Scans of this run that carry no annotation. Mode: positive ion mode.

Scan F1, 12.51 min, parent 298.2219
55.0173 14
55.0544 49
57.0700 15
69.0691 15
72.0444 18
79.0549 8
88.0213 9
89.0399 12
91.0539 13
105.0703 16
106.0653 100
107.0698 11
115.0552 19
128.0633 25
129.0680 12
141.0694 14
153.0685 13
154.0765 12
165.0699 13
172.0755 11
198.0919 22
242.1536 15

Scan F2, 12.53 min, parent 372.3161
59.0499 15
81.0705 20
91.0538 18
93.0696 70
95.0848 23
105.0699 38
107.0853 36
109.1007 44
111.0811 37
119.0857 44
121.1007 51
125.0975 17
133.1035 14
139.1117 13
145.1015 26
149.1308 16
159.1167 49
161.1326 100
162.1348 22
173.1305 15
177.1264 15
201.1645 28

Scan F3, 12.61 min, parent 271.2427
55.0543 18
57.0705 12
67.0547 8
69.0699 15
81.0700 17
88.0753 8
91.0536 14
95.0858 15
105.0694 27
106.0658 8
107.0861 18
119.0856 19
131.0858 21
133.1023 14
144.0940 10
145.1011 13
159.1167 14
167.0735 55
173.1336 15
180.0808 100
181.0839 8
187.1482 10

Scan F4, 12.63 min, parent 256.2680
55.0545 29
57.0336 7
57.0702 100
60.0445 4
67.0544 5
69.0703 14
71.0493 6
71.0857 8
72.0448 7
74.0604 20
83.0859 5
88.0757 50
95.0857 4
102.0918 22
116.1072 4
167.0731 8
256.2649 5

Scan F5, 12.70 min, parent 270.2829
45.0339 13
55.0550 16
57.0705 17
59.0492 8
69.0708 10
79.0538 10
105.0702 20
106.0651 15
119.0854 11
121.1017 12
130.0803 7
131.0868 10
145.1005 20
154.0630 8
157.1002 12
159.1179 8
167.0733 44
171.1170 14
173.1335 16
180.0807 100
181.0782 10
186.1383 6

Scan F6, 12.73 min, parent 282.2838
55.0184 7
55.0545 100
56.0578 6
57.0701 76
67.0543 15
69.0700 79
71.0860 14
72.0445 6
72.0809 5
79.0544 13
81.0699 17
83.0493 7
83.0857 33
86.0604 10
93.0701 18
95.0859 15
97.0649 9
97.1010 15
100.0758 11
107.0859 11
109.1009 5
121.1018 6

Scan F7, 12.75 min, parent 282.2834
55.0180 12
55.0545 100
57.0701 79
67.0545 14
69.0700 78
71.0857 14
72.0447 6
72.0807 5
79.0538 9
81.0700 16
83.0855 29
86.0600 8
93.0703 12
95.0857 15
97.0649 9
97.1012 14
100.0763 10
107.0858 9
111.0812 6
114.0916 5
121.1012 5
134.0969 31

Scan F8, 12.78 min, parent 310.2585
106.0659 8
118.0656 26
130.0648 6
131.0726 8
132.0809 8
144.0810 8
145.0894 16
146.0964 7
158.0962 4
160.1124 100
161.1167 15

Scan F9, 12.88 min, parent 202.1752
53.0398 16
55.0553 9
77.0382 10
79.0538 30
81.0685 12
91.0540 85
93.0691 16
103.0549 19
105.0696 100
106.0731 11
107.0851 16
115.0550 21
116.0635 10
117.0698 12
119.0852 14
128.0623 20
129.0696 44
130.0775 9
131.0851 19
142.0762 16
143.0852 25
145.1022 12

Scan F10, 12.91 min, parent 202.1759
53.0398 23
55.0545 34
65.0396 14
67.0547 17
79.0533 35
81.0704 20
91.0539 100
105.0462 13
105.0700 89
106.0714 12
107.0865 16
115.0536 24
117.0700 38
119.0855 42
128.0623 30
129.0690 42
130.0774 27
131.0840 14
142.0774 14
143.0857 17
145.1022 13
157.1022 18

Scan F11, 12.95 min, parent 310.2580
59.0490 11
67.0552 6
77.0386 7
81.0701 6
106.0654 100
118.0639 12
131.0718 15
132.0790 6
144.0803 28
145.0891 14
146.0967 88
147.1004 15
156.0801 15
157.0889 35
158.0954 6
159.1002 6
160.1128 49
170.0946 16
198.1242 5
200.1424 20
226.1577 10
238.1642 5

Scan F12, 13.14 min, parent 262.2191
55.0541 37
58.0658 58
60.0456 22
69.0697 14
81.0705 14
91.0541 42
95.0852 49
105.0703 52
107.0896 15
108.0810 24
109.1021 23
119.0855 100
121.1004 25
133.1020 24
143.0866 13
145.1002 24
146.1049 15
147.1173 16
148.1128 15
161.1343 25
166.9968 16
178.1610 14

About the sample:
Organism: Psiadia lucida
Preparation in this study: Plant extracts in hexane or methanol; LC-MS/MS with collision energies of 20 and 40 eV; different injection volumes.
Sample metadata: extract: hexane extract
Project: LC-MS/MS analysis of Psiadia lucida from Madagascar
MassIVE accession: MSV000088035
